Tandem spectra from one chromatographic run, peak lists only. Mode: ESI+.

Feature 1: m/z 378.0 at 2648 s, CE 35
310.0 [100]

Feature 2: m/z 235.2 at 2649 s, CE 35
86.1 [100]

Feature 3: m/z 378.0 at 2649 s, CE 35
310.0 [100]

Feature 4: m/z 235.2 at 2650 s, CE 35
86.1 [100]

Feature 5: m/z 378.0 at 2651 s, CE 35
310.0 [100]

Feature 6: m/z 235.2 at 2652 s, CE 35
86.1 [100]

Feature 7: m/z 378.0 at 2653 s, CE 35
310.0 [100]

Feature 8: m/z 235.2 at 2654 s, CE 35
86.1 [100]

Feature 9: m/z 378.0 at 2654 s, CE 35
310.0 [100]

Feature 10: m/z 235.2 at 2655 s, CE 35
86.1 [100]

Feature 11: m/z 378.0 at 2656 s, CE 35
310.0 [100]

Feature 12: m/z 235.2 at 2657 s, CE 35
86.1 [100]

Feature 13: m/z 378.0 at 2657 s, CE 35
310.0 [100]

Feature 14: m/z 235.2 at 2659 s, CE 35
86.1 [100]

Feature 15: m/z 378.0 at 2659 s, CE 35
310.0 [100]

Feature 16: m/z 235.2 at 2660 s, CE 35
86.1 [100]

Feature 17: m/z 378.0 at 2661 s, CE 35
310.0 [100]

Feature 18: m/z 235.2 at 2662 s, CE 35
86.1 [100]

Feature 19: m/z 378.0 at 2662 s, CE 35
310.0 [100]

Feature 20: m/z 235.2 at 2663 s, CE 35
86.1 [100]

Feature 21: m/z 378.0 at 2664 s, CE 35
310.0 [100]

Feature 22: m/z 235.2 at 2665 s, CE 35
86.1 [100]

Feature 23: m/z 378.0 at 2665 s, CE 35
310.0 [100]

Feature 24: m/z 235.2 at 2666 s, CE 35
86.1 [100]

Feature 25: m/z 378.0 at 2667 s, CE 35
310.0 [100]

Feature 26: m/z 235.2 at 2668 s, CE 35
86.1 [100]

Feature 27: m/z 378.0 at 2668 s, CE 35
310.0 [100]

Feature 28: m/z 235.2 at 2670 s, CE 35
86.1 [100]

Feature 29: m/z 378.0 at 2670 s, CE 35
310.0 [100]

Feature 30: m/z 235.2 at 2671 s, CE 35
86.1 [100]

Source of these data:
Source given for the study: Hevea brasiliensis
Instrument: LTQ-FT (Thermo Fisher Scientific)
Sample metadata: isolate: KDRI2022_MSR1_SSP002; tissue: leaf; organism: Hevea brasiliensis
Dataset: Hevea brasiliensis leaf metabolite analysis
Repository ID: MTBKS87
